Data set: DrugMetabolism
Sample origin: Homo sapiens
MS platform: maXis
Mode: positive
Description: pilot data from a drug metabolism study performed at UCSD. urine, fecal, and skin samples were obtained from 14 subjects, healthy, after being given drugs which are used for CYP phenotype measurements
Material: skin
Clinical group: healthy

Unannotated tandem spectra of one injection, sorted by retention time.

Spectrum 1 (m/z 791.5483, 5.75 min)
#1 133.0819 = 25
#2 184.0759 = 34
#3 309.2751 = 26
#4 353.3022 = 42
#5 355.2772 = 29
#6 459.3225 = 223
#7 460.3260 = 75
#8 461.3308 = 32
#9 787.5550 = 32
#10 787.5872 = 38
#11 788.5559 = 30
#12 789.4168 = 45
#13 789.5692 = 292
#14 791.5477 = 999

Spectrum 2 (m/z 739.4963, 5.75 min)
#1 133.0847 = 125
#2 243.2128 = 158
#3 260.2382 = 155
#4 261.2385 = 99
#5 311.2952 = 200
#6 396.3558 = 77
#7 542.4854 = 81
#8 560.5059 = 319
#9 561.5100 = 73
#10 722.5511 = 267
#11 723.5584 = 119
#12 737.4891 = 130
#13 737.5494 = 244
#14 739.4962 = 999

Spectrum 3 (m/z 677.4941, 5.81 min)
#1 99.0767 = 139
#2 108.0824 = 495
#3 115.0714 = 193
#4 117.0878 = 834
#5 133.0835 = 206
#6 137.1050 = 395
#7 166.1263 = 422
#8 175.1323 = 999
#9 195.1498 = 128
#10 204.1531 = 333
#11 233.1755 = 718
#12 262.1970 = 200
#13 291.2152 = 253
#14 425.3150 = 150

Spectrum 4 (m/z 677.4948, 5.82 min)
#1 87.0400 = 202
#2 99.0759 = 235
#3 108.0828 = 765
#4 115.0733 = 277
#5 117.0881 = 794
#6 137.1046 = 646
#7 157.1194 = 189
#8 166.1262 = 539
#9 175.1312 = 999
#10 204.1531 = 498
#11 233.1747 = 927
#12 262.1986 = 397
#13 291.2181 = 271
#14 675.4571 = 186

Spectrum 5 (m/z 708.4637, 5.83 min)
#1 89.0526 = 33
#2 133.0829 = 54
#3 177.1124 = 41
#4 233.1786 = 33
#5 336.2625 = 27
#6 651.3454 = 46
#7 675.9636 = 43
#8 697.9690 = 28
#9 705.3873 = 31
#10 705.4529 = 59
#11 705.4884 = 83
#12 705.9830 = 94
#13 706.4892 = 80
#14 708.4625 = 999

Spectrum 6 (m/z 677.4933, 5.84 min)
#1 87.0404 = 221
#2 99.0779 = 219
#3 108.0831 = 696
#4 115.0729 = 388
#5 117.0883 = 653
#6 137.1048 = 444
#7 166.1270 = 353
#8 175.1322 = 999
#9 204.1526 = 481
#10 233.1750 = 413
#11 262.1965 = 268
#12 291.2168 = 247
#13 367.2704 = 241
#14 425.3135 = 190

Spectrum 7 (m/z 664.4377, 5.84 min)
#1 89.0541 = 21
#2 117.0886 = 20
#3 127.1487 = 12
#4 133.0844 = 15
#5 166.0866 = 18
#6 177.1102 = 28
#7 188.1028 = 17
#8 653.4480 = 18
#9 653.9487 = 15
#10 661.4243 = 20
#11 661.4568 = 17
#12 661.9604 = 66
#13 662.4619 = 64
#14 664.4373 = 999

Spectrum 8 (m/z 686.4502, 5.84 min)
#1 115.0740 = 71
#2 117.0866 = 90
#3 175.1336 = 87
#4 185.1172 = 103
#5 186.1225 = 159
#6 215.1441 = 116
#7 295.0088 = 121
#8 313.0190 = 128
#9 369.0830 = 113
#10 425.1466 = 76
#11 481.2065 = 90
#12 683.9708 = 97
#13 684.4713 = 118
#14 686.4495 = 999

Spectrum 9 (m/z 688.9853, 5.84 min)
#1 99.0752 = 62
#2 115.0713 = 57
#3 117.0868 = 88
#4 175.1323 = 60
#5 185.1159 = 91
#6 186.1234 = 105
#7 215.1445 = 78
#8 244.1677 = 111
#9 295.0089 = 81
#10 447.2924 = 56
#11 685.4888 = 81
#12 686.4482 = 999
#13 686.9516 = 839
#14 687.4547 = 422

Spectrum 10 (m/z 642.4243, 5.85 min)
#1 89.0542 = 29
#2 117.0884 = 16
#3 133.0817 = 29
#4 166.0857 = 16
#5 175.1294 = 12
#6 177.1105 = 23
#7 221.1408 = 12
#8 631.4359 = 13
#9 631.9404 = 19
#10 639.4552 = 26
#11 639.9449 = 43
#12 640.3773 = 14
#13 640.4550 = 52
#14 642.4246 = 999

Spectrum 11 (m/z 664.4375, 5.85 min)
#1 87.0408 = 33
#2 89.0555 = 24
#3 117.0892 = 21
#4 166.0908 = 17
#5 177.1097 = 20
#6 188.1006 = 28
#7 218.1410 = 17
#8 631.4152 = 17
#9 653.4445 = 24
#10 661.3964 = 26
#11 661.4620 = 43
#12 661.9556 = 65
#13 662.4629 = 77
#14 664.4381 = 999

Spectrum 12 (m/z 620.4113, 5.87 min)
#1 133.0839 = 22
#2 177.1092 = 19
#3 393.9707 = 44
#4 413.9774 = 22
#5 455.9832 = 26
#6 475.9930 = 35
#7 477.9863 = 53
#8 540.0052 = 136
#9 541.0074 = 19
#10 558.0137 = 53
#11 617.4502 = 20
#12 617.9311 = 58
#13 618.4393 = 38
#14 620.4106 = 999

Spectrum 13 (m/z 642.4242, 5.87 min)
#1 101.0552 = 56
#2 117.0870 = 52
#3 133.0866 = 30
#4 137.1028 = 34
#5 175.1352 = 25
#6 177.1141 = 25
#7 188.0999 = 24
#8 229.1456 = 26
#9 233.1740 = 22
#10 609.4210 = 39
#11 639.4747 = 56
#12 639.9481 = 67
#13 640.4539 = 65
#14 642.4233 = 999

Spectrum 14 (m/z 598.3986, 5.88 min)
#1 89.0557 = 18
#2 133.0818 = 18
#3 144.0741 = 12
#4 170.1177 = 23
#5 177.1094 = 22
#6 188.1032 = 14
#7 188.1279 = 13
#8 421.3421 = 33
#9 423.3630 = 44
#10 595.4350 = 18
#11 595.4799 = 14
#12 595.9225 = 47
#13 596.4209 = 37
#14 598.3969 = 999

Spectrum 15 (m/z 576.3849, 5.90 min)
#1 89.0547 = 33
#2 177.1056 = 25
#3 187.0930 = 47
#4 263.2358 = 18
#5 277.2147 = 27
#6 281.2522 = 18
#7 299.2574 = 29
#8 313.3119 = 21
#9 561.4871 = 20
#10 565.3943 = 30
#11 565.8945 = 21
#12 573.4190 = 30
#13 574.4147 = 32
#14 576.3847 = 999

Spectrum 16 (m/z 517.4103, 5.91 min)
#1 83.0793 = 72
#2 85.0975 = 140
#3 89.0550 = 67
#4 99.1134 = 71
#5 113.1303 = 169
#6 124.0846 = 181
#7 141.1603 = 81
#8 143.1042 = 173
#9 187.0955 = 999
#10 197.2220 = 126
#11 313.3079 = 89
#12 514.3736 = 103
#13 514.4386 = 73
#14 515.3661 = 240

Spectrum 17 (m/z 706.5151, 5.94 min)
#1 99.0765 = 283
#2 108.0827 = 769
#3 115.0720 = 362
#4 117.0889 = 899
#5 137.1057 = 478
#6 166.1263 = 494
#7 175.1312 = 999
#8 195.1486 = 292
#9 204.1537 = 453
#10 233.1752 = 929
#11 262.1971 = 263
#12 291.2187 = 252
#13 702.9514 = 366
#14 703.4583 = 467

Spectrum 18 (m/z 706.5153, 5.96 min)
#1 99.0772 = 269
#2 108.0825 = 565
#3 115.0723 = 293
#4 117.0879 = 804
#5 137.1051 = 712
#6 157.1212 = 313
#7 166.1255 = 558
#8 175.1315 = 936
#9 204.1536 = 539
#10 233.1748 = 999
#11 262.1958 = 300
#12 291.2142 = 331
#13 367.2691 = 185
#14 703.4639 = 190

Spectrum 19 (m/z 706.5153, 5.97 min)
#1 87.0405 = 218
#2 99.0762 = 225
#3 108.0827 = 556
#4 115.0719 = 266
#5 117.0881 = 642
#6 137.1049 = 529
#7 157.1210 = 230
#8 166.1273 = 379
#9 175.1313 = 999
#10 195.1499 = 180
#11 204.1543 = 377
#12 233.1752 = 655
#13 262.1976 = 211
#14 291.2178 = 351

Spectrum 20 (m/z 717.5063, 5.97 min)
#1 81.0266 = 264
#2 115.0721 = 407
#3 117.0876 = 440
#4 175.1306 = 260
#5 185.1160 = 472
#6 186.1230 = 547
#7 215.1439 = 443
#8 233.1745 = 345
#9 244.1648 = 306
#10 273.1875 = 392
#11 302.2083 = 265
#12 389.2534 = 394
#13 447.2908 = 365
#14 715.5304 = 999

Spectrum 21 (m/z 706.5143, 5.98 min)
#1 87.0386 = 256
#2 99.0759 = 240
#3 108.0823 = 736
#4 115.0723 = 436
#5 117.0886 = 987
#6 137.1045 = 694
#7 157.1203 = 194
#8 166.1269 = 518
#9 175.1323 = 999
#10 204.1526 = 462
#11 233.1739 = 935
#12 262.1961 = 295
#13 291.2152 = 263
#14 703.5230 = 327

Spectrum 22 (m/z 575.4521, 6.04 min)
#1 85.0969 = 113
#2 99.1121 = 95
#3 113.1299 = 91
#4 117.0875 = 79
#5 127.1461 = 112
#6 141.1608 = 100
#7 187.0953 = 999
#8 188.0998 = 115
#9 197.2243 = 156
#10 245.1344 = 47
#11 255.2681 = 196
#12 313.3117 = 239
#13 314.3150 = 48
#14 573.4079 = 48

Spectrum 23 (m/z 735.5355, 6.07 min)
#1 99.0765 = 235
#2 108.0829 = 674
#3 115.0723 = 322
#4 117.0885 = 738
#5 137.1044 = 500
#6 157.1213 = 283
#7 166.1271 = 403
#8 175.1317 = 999
#9 195.1483 = 233
#10 204.1539 = 431
#11 233.1741 = 849
#12 262.1953 = 261
#13 291.2166 = 245
#14 733.5502 = 189

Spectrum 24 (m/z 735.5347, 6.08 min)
#1 87.0396 = 174
#2 99.0764 = 322
#3 108.0826 = 606
#4 115.0725 = 364
#5 117.0880 = 751
#6 137.1047 = 809
#7 157.1210 = 266
#8 166.1276 = 404
#9 175.1316 = 999
#10 195.1461 = 182
#11 204.1544 = 461
#12 233.1761 = 881
#13 262.1949 = 404
#14 291.2158 = 447

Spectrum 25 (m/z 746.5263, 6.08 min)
#1 115.0718 = 420
#2 117.0872 = 649
#3 157.1026 = 511
#4 175.1308 = 373
#5 186.1230 = 999
#6 215.1452 = 844
#7 233.1756 = 386
#8 244.1655 = 735
#9 273.1859 = 677
#10 302.2079 = 385
#11 389.2514 = 451
#12 447.2933 = 455
#13 505.3370 = 396
#14 563.3768 = 350

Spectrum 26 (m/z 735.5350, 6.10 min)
#1 87.0389 = 234
#2 99.0764 = 201
#3 108.0829 = 723
#4 115.0716 = 382
#5 117.0880 = 820
#6 137.1047 = 745
#7 157.1212 = 241
#8 166.1260 = 537
#9 175.1317 = 940
#10 195.1477 = 243
#11 204.1531 = 581
#12 233.1744 = 999
#13 262.1956 = 390
#14 291.2168 = 379

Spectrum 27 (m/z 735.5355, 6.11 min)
#1 99.0767 = 198
#2 101.0913 = 227
#3 108.0827 = 718
#4 115.0725 = 401
#5 117.0878 = 766
#6 137.1046 = 607
#7 157.1210 = 325
#8 166.1270 = 383
#9 175.1318 = 999
#10 195.1470 = 180
#11 204.1536 = 555
#12 233.1749 = 960
#13 262.1978 = 377
#14 291.2169 = 387

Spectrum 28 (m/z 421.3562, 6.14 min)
#1 85.0968 = 203
#2 127.1458 = 267
#3 149.0212 = 600
#4 150.0253 = 66
#5 167.0324 = 125
#6 191.1812 = 73
#7 217.1591 = 183
#8 375.3613 = 158
#9 376.3635 = 49
#10 385.3527 = 41
#11 403.3575 = 335
#12 404.3615 = 73
#13 419.3319 = 41
#14 421.3611 = 999

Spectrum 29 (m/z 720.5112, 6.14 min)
#1 87.0396 = 879
#2 99.0775 = 397
#3 101.0927 = 258
#4 108.0827 = 380
#5 115.0711 = 649
#6 117.0888 = 999
#7 157.1230 = 266
#8 166.1268 = 496
#9 171.1379 = 297
#10 175.1315 = 758
#11 195.1474 = 249
#12 204.1541 = 390
#13 233.1746 = 668
#14 717.5352 = 349

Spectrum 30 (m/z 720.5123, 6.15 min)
#1 87.0395 = 741
#2 101.0929 = 195
#3 108.0820 = 469
#4 115.0726 = 228
#5 117.0881 = 843
#6 137.1041 = 355
#7 157.1209 = 264
#8 166.1260 = 390
#9 175.1322 = 999
#10 233.1762 = 522
#11 262.1975 = 177
#12 291.2146 = 174
#13 717.5455 = 313
#14 718.4844 = 247

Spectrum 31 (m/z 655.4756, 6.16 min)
#1 509.4191 = 25
#2 510.4200 = 6
#3 529.3751 = 5
#4 652.5244 = 9
#5 653.5007 = 21
#6 655.4755 = 999

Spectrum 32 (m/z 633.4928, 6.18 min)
#1 85.0972 = 197
#2 99.1124 = 108
#3 113.1283 = 145
#4 117.0877 = 120
#5 127.1449 = 147
#6 171.1373 = 135
#7 187.0959 = 999
#8 188.0994 = 108
#9 197.2258 = 351
#10 255.2683 = 498
#11 256.2746 = 127
#12 303.1794 = 150
#13 313.3113 = 552
#14 314.3111 = 102

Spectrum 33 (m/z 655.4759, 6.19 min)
#1 451.3775 = 5
#2 509.4149 = 15
#3 510.4253 = 6
#4 652.5242 = 16
#5 653.4980 = 26
#6 655.4753 = 999

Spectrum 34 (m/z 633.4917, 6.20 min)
#1 85.0966 = 114
#2 99.1138 = 145
#3 113.1304 = 131
#4 117.0864 = 213
#5 171.1323 = 154
#6 187.0963 = 999
#7 197.2264 = 114
#8 245.1379 = 113
#9 255.2679 = 277
#10 303.1776 = 147
#11 313.3111 = 200
#12 361.2259 = 102
#13 441.3547 = 102
#14 631.4491 = 224

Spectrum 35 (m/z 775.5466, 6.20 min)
#1 117.0881 = 740
#2 157.1195 = 429
#3 175.1342 = 423
#4 186.1241 = 675
#5 215.1444 = 999
#6 244.1657 = 858
#7 273.1859 = 706
#8 302.2107 = 550
#9 389.2528 = 403
#10 447.2914 = 647
#11 505.3339 = 570
#12 563.3760 = 395
#13 773.5377 = 407
#14 773.5776 = 644

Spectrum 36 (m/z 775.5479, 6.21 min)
#1 115.0724 = 663
#2 117.0886 = 790
#3 157.0999 = 586
#4 175.1323 = 899
#5 186.1233 = 793
#6 215.1449 = 999
#7 244.1650 = 681
#8 273.1870 = 776
#9 302.2110 = 570
#10 447.2894 = 818
#11 505.3344 = 915
#12 563.3770 = 534
#13 621.4174 = 490
#14 773.5748 = 546

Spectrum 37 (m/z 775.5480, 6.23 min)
#1 101.0922 = 406
#2 117.0879 = 916
#3 157.1017 = 387
#4 175.1330 = 477
#5 186.1233 = 846
#6 215.1447 = 999
#7 244.1650 = 794
#8 273.1886 = 687
#9 331.2286 = 472
#10 389.2538 = 460
#11 447.2946 = 593
#12 505.3350 = 435
#13 563.3783 = 491
#14 621.4180 = 439

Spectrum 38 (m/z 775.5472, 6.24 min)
#1 117.0879 = 561
#2 175.1323 = 605
#3 186.1227 = 999
#4 215.1443 = 689
#5 233.1737 = 323
#6 244.1655 = 711
#7 273.1871 = 531
#8 302.2099 = 424
#9 331.2260 = 353
#10 389.2522 = 433
#11 447.2917 = 470
#12 505.3349 = 422
#13 563.3787 = 325
#14 679.4579 = 341

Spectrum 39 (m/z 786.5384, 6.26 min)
#1 115.0719 = 17
#2 186.1231 = 20
#3 215.1431 = 22
#4 389.2566 = 18
#5 447.2962 = 13
#6 604.5331 = 19
#7 621.4155 = 28
#8 679.4625 = 20
#9 767.5791 = 14
#10 783.5952 = 113
#11 784.0566 = 34
#12 784.5552 = 62
#13 784.5790 = 69
#14 786.5375 = 999

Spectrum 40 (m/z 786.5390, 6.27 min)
#1 115.0708 = 14
#2 175.1320 = 16
#3 186.1203 = 13
#4 215.1437 = 23
#5 233.1763 = 14
#6 273.1916 = 30
#7 389.2641 = 14
#8 447.2935 = 18
#9 563.3775 = 14
#10 782.5854 = 21
#11 783.5943 = 99
#12 784.0580 = 63
#13 784.5929 = 83
#14 786.5384 = 999

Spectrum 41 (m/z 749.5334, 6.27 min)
#1 87.0391 = 776
#2 99.0777 = 369
#3 101.0947 = 313
#4 108.0822 = 372
#5 115.0728 = 302
#6 117.0875 = 999
#7 137.1059 = 483
#8 157.1222 = 644
#9 166.1270 = 901
#10 175.1299 = 766
#11 233.1741 = 753
#12 262.1959 = 441
#13 291.2183 = 388
#14 747.4990 = 310

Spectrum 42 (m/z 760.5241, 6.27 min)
#1 87.0398 = 386
#2 101.0917 = 239
#3 108.0829 = 774
#4 115.0727 = 435
#5 117.0879 = 921
#6 137.1042 = 772
#7 157.1214 = 243
#8 166.1255 = 337
#9 175.1318 = 999
#10 204.1523 = 488
#11 229.1397 = 203
#12 233.1746 = 674
#13 262.1953 = 351
#14 291.2169 = 438

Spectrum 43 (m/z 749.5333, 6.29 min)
#1 87.0398 = 999
#2 99.0763 = 389
#3 101.0927 = 273
#4 108.0823 = 360
#5 115.0720 = 352
#6 117.0890 = 683
#7 137.1046 = 316
#8 157.1223 = 403
#9 175.1311 = 717
#10 195.1475 = 200
#11 203.1290 = 195
#12 204.1549 = 275
#13 233.1753 = 676
#14 262.1980 = 286

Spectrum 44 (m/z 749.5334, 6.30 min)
#1 87.0395 = 869
#2 115.0735 = 468
#3 117.0870 = 999
#4 137.1053 = 301
#5 157.1208 = 226
#6 166.1268 = 467
#7 175.1311 = 847
#8 199.1697 = 365
#9 204.1543 = 285
#10 233.1753 = 652
#11 291.2188 = 508
#12 747.4925 = 207
#13 747.5671 = 292
#14 749.5231 = 489

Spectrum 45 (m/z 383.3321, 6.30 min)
#1 97.0833 = 27
#2 105.0657 = 26
#3 128.1035 = 28
#4 143.0692 = 26
#5 146.1053 = 28
#6 159.1150 = 47
#7 165.0848 = 27
#8 187.1011 = 25
#9 245.1874 = 52
#10 338.3560 = 30
#11 340.2716 = 40
#12 353.3759 = 28
#13 381.3505 = 88
#14 383.3322 = 999

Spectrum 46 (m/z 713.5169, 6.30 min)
#1 185.1531 = 6
#2 283.1573 = 6
#3 411.3572 = 7
#4 509.4313 = 8
#5 567.4548 = 16
#6 568.4642 = 9
#7 694.6041 = 8
#8 709.4476 = 7
#9 709.4952 = 7
#10 709.5389 = 10
#11 709.5820 = 9
#12 710.5168 = 13
#13 711.5342 = 45
#14 713.5153 = 999

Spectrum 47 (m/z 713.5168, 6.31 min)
#1 567.4611 = 20
#2 568.4633 = 9
#3 709.5350 = 5
#4 710.4372 = 7
#5 710.5211 = 6
#6 710.5685 = 11
#7 711.5387 = 23
#8 713.5167 = 999

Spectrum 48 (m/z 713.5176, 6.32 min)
#1 567.4594 = 26
#2 568.4609 = 6
#3 710.5634 = 5
#4 711.5417 = 16
#5 713.5174 = 999

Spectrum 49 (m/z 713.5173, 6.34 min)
#1 117.0897 = 7
#2 509.4155 = 7
#3 567.4631 = 24
#4 568.4676 = 11
#5 710.5599 = 14
#6 711.5379 = 23
#7 713.5167 = 999

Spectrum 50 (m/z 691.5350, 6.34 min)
#1 85.0966 = 154
#2 99.1117 = 155
#3 113.1297 = 140
#4 117.0885 = 244
#5 187.0961 = 999
#6 197.2259 = 366
#7 245.1389 = 165
#8 255.2691 = 553
#9 303.1791 = 203
#10 313.3113 = 677
#11 314.3123 = 142
#12 361.2213 = 151
#13 371.3503 = 125
#14 499.3978 = 144

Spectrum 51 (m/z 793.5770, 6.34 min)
#1 99.0769 = 530
#2 108.0817 = 586
#3 115.0734 = 403
#4 117.0887 = 722
#5 137.1047 = 420
#6 166.1271 = 525
#7 175.1309 = 999
#8 199.1657 = 218
#9 204.1506 = 431
#10 233.1745 = 979
#11 262.1974 = 442
#12 291.2165 = 395
#13 349.2601 = 222
#14 367.2730 = 244

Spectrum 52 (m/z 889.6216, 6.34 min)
#1 175.1276 = 35
#2 217.1021 = 35
#3 227.2009 = 41
#4 228.2028 = 40
#5 233.1719 = 41
#6 333.1579 = 33
#7 367.2890 = 29
#8 375.2339 = 34
#9 885.6616 = 184
#10 886.5693 = 28
#11 886.6565 = 100
#12 887.6009 = 109
#13 887.6770 = 142
#14 889.6228 = 999

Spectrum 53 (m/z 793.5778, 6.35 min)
#1 99.0774 = 233
#2 108.0830 = 423
#3 115.0725 = 321
#4 117.0878 = 623
#5 137.1041 = 280
#6 157.1199 = 287
#7 166.1265 = 295
#8 175.1316 = 999
#9 195.1480 = 178
#10 204.1540 = 401
#11 233.1753 = 827
#12 262.1977 = 452
#13 291.2179 = 386
#14 349.2592 = 185

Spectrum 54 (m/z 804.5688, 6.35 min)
#1 99.0758 = 398
#2 117.0884 = 823
#3 175.1331 = 620
#4 186.1229 = 999
#5 215.1455 = 659
#6 233.1771 = 406
#7 244.1644 = 870
#8 273.1885 = 765
#9 302.2081 = 440
#10 331.2271 = 568
#11 389.2559 = 516
#12 505.3325 = 511
#13 621.4161 = 490
#14 795.5443 = 410

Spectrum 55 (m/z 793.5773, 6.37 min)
#1 99.0765 = 268
#2 101.0926 = 263
#3 108.0830 = 432
#4 115.0719 = 340
#5 117.0882 = 826
#6 137.1048 = 486
#7 157.1215 = 258
#8 166.1266 = 392
#9 175.1322 = 999
#10 195.1475 = 221
#11 204.1537 = 474
#12 233.1741 = 977
#13 262.1950 = 522
#14 291.2169 = 511

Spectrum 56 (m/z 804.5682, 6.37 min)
#1 115.0719 = 662
#2 117.0883 = 842
#3 157.1181 = 635
#4 175.1323 = 715
#5 186.1240 = 950
#6 215.1451 = 999
#7 233.1767 = 576
#8 244.1662 = 626
#9 273.1854 = 916
#10 302.2068 = 828
#11 389.2518 = 683
#12 447.2951 = 709
#13 505.3375 = 749
#14 563.3738 = 619

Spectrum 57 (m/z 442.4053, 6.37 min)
#1 95.0808 = 127
#2 100.0722 = 118
#3 109.0988 = 127
#4 137.1308 = 155
#5 180.1365 = 99
#6 191.1784 = 100
#7 205.1928 = 106
#8 219.2107 = 151
#9 236.1962 = 105
#10 287.2736 = 114
#11 423.3638 = 111
#12 439.3765 = 119
#13 440.3588 = 140
#14 442.4081 = 999

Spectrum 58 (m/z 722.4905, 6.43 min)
#1 175.1323 = 45
#2 199.1692 = 48
#3 383.1432 = 46
#4 439.2047 = 77
#5 495.2695 = 191
#6 496.2715 = 77
#7 551.3284 = 247
#8 552.3309 = 120
#9 607.3917 = 396
#10 608.3949 = 152
#11 609.4003 = 39
#12 663.4545 = 999
#13 664.4565 = 423
#14 665.4598 = 120

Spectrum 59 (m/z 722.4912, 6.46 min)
#1 108.0833 = 62
#2 117.0867 = 90
#3 175.1313 = 71
#4 199.1688 = 65
#5 439.2000 = 69
#6 495.2696 = 164
#7 496.2691 = 62
#8 551.3289 = 363
#9 552.3383 = 89
#10 607.3924 = 409
#11 608.3921 = 208
#12 663.4545 = 999
#13 664.4582 = 550
#14 665.4600 = 122

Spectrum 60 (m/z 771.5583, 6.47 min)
#1 199.1681 = 11
#2 227.2027 = 5
#3 233.1752 = 7
#4 411.3561 = 5
#5 625.4567 = 5
#6 625.5011 = 41
#7 626.5012 = 14
#8 691.4966 = 12
#9 767.5991 = 33
#10 768.6020 = 35
#11 769.5863 = 32
#12 769.6895 = 8
#13 771.5585 = 999
